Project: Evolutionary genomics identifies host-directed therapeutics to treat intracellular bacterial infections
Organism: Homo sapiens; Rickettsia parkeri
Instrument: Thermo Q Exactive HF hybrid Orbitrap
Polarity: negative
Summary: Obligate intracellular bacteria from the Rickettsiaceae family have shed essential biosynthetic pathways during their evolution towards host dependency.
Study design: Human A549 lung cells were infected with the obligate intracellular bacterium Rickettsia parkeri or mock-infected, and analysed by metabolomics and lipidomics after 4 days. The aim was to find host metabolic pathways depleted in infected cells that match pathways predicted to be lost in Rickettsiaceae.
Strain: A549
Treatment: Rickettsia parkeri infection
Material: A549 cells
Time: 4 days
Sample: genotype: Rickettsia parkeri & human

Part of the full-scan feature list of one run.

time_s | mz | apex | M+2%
552 | 444.820 | 8.3e5 | -
552 | 62.964 | 4.3e5 | -
553 | 176.976 | 1.2e6 | -
553 | 104.921 | 2.3e5 | -
553 | 542.797 | 7.1e5 | -
554 | 412.882 | 1.3e6 | -
554 | 194.929 | 5.0e5 | -
554 | 347.040 | 3.6e5 | -
554 | 62.964 | 3.2e5 | -
556 | 209.024 | 6.2e5 | -
556 | 608.837 | 1.9e5 | -
556 | 198.918 | 2.0e5 | -
556 | 143.007 | 1.4e5 | -
556 | 292.827 | 6.0e5 | -
556 | 91.006 | 1.3e5 | -
557 | 194.938 | 1.1e6 | -
558 | 97.239 | 3.9e5 | -
558 | 272.173 | 2.3e5 | -
558 | 194.966 | 2.1e5 | -
559 | 260.089 | 2.2e5 | -
559 | 706.813 | 9.8e4 | -
560 | 194.994 | 1.2e6 | -
560 | 176.977 | 3.7e5 | -
560 | 176.945 | 2.7e5 | -
560 | 406.076 | 1.1e5 | -
560 | 294.871 | 6.3e5 | -
560 | 236.078 | 2.3e5 | -
560 | 391.044 | 1.1e5 | -
561 | 261.073 | 3.4e5 | -
562 | 244.167 | 5.4e5 | -
562 | 253.050 | 2.4e5 | -
562 | 152.904 | 1.7e5 | -
562 | 91.005 | 1.2e5 | -
562 | 194.967 | 1.2e5 | -
562 | 194.930 | 1.1e5 | -
562 | 426.999 | 9.6e4 | -
562 | 307.114 | 3.0e5 | -
562 | 405.092 | 2.1e5 | -
562 | 329.021 | 2.1e5 | -
562 | 308.099 | 1.8e5 | -
